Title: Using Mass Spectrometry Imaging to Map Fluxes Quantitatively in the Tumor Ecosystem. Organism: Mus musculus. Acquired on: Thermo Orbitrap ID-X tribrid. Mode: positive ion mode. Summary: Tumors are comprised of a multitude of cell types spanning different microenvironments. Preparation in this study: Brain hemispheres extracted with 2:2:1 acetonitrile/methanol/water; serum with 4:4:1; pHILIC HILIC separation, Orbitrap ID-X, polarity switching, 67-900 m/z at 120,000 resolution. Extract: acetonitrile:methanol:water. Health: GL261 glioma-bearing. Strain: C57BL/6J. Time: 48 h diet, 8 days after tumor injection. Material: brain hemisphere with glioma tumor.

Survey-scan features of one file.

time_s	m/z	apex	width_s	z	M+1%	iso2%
135	107.060	5.3e3	9	-	-	-
135	137.065	3.6e3	26	-	-	-
135	128.082	2.4e3	32	-	-	-
135	278.117	2.4e3	13	-	-	-
137	118.086	8.6e3	12	-	-	-
137	116.071	7.4e3	12	-	-	-
137	470.937	4.0e3	15	-	-	-
137	105.070	3.3e3	28	-	-	-
137	327.201	2.7e3	19	-	-	-
137	101.060	2.6e3	13	-	-	-
137	791.540	2.0e3	13	-	-	-
139	112.050	1.1e4	8	-	-	-
139	190.107	9.7e3	19	-	-	-
139	131.118	6.3e3	13	-	-	-
139	154.061	5.6e3	13	-	-	-
139	149.060	4.7e3	30	-	-	-
139	255.145	3.8e3	21	-	-	-
139	373.950	3.5e3	17	-	-	-
139	194.117	3.4e3	34	-	-	-
139	153.091	2.7e3	17	-	-	-
139	134.071	1.9e3	13	-	-	-
141	104.071	4.1e4	25	-	-	-
141	240.102	1.1e4	15	-	-	-
141	244.154	9.4e3	17	-	-	-
141	432.280	7.2e3	23	-	-	-
141	246.145	6.7e3	17	-	-	-
141	326.196	3.9e3	19	-	-	-
141	97.028	3.5e3	12	-	-	-
141	203.055	3.4e3	19	-	-	-
141	617.180	3.4e3	32	-	-	-
141	233.915	2.8e3	36	-	-	-
141	183.101	2.4e3	21	-	-	-
141	203.139	2.3e3	21	-	-	-
143	141.064	1.3e4	10	-	-	-
143	146.027	6.6e3	13	-	-	-
143	189.039	5.7e3	10	-	-	-
143	180.088	5.2e3	8	-	-	-
143	388.393	3.3e3	10	-	-	-
143	529.905	3.1e3	17	-	-	-
143	573.912	3.0e3	13	-	-	-
143	189.087	2.3e3	32	-	-	-
143	195.185	2.0e3	17	-	-	-
145	74.096	8.1e3	21	-	-	-
145	148.060	2.9e3	13	-	-	-
147	95.060	1.7e4	21	-	-	-
147	133.063	1.2e4	21	-	-	-
147	469.938	1.2e4	28	-	-	-
147	451.927	3.9e3	19	-	-	-
147	170.092	3.0e3	30	-	-	-
147	113.060	3.0e3	34	-	-	-
147	84.081	2.4e3	19	-	-	-
149	127.073	3.2e4	47	-	-	-
149	121.086	1.1e4	32	-	-	-
149	121.966	1.1e4	21	-	-	-
149	123.100	1.0e4	30	-	-	-
149	195.123	9.5e3	32	-	-	-
149	377.145	9.5e3	13	-	-	-
149	90.021	8.6e3	39	-	-	-
149	183.028	8.5e3	6	-	-	-
149	100.076	7.6e3	41	-	-	-
149	151.096	7.6e3	10	-	-	-
149	269.096	7.4e3	6	-	-	-
149	391.960	3.2e3	17	-	-	-
149	74.060	2.9e3	10	-	-	-
151	139.050	1.6e4	9	-	-	-
151	108.068	5.7e3	23	-	-	-
152	138.091	2.4e4	39	-	-	-
152	326.378	1.4e4	9	-	-	-
152	92.032	1.0e4	76	-	-	-
152	790.538	9.3e3	11	-	-	-
154	171.113	5.8e4	52	-	-	-
154	227.175	2.4e4	17	-	-	-
154	145.134	1.9e4	28	-	-	-
154	272.097	1.6e4	11	-	-	-
154	183.029	1.5e4	11	-	-	-
154	453.343	1.5e4	13	-	-	-
154	472.037	1.4e4	15	-	-	-
154	468.065	1.3e4	17	-	-	-
154	190.107	1.3e4	26	-	-	-
154	388.254	9.9e3	6	-	-	-
154	239.149	9.8e3	19	-	-	-
154	123.080	9.3e3	34	-	-	-
154	107.060	8.5e3	28	-	-	-
154	188.070	7.8e3	11	-	-	-
154	116.071	7.2e3	11	-	-	-
154	527.036	7.1e3	11	-	-	-
154	131.118	6.7e3	17	-	-	-
154	118.065	5.9e3	17	-	-	-
156	119.035	4.5e4	17	-	-	-
156	268.090	4.4e4	17	-	-	-
156	271.111	2.1e4	15	-	-	-
156	461.181	1.6e4	13	-	-	-
156	223.021	1.3e4	19	-	-	-
156	215.256	1.2e4	32	-	-	-
156	268.082	1.1e4	15	-	-	-
156	82.048	9.1e3	13	-	-	-
158	450.055	5.4e4	15	1	27	-
158	136.058	3.3e4	11	-	-	-
158	528.033	3.1e4	17	-	-	-
158	130.159	2.9e4	58	-	-	-
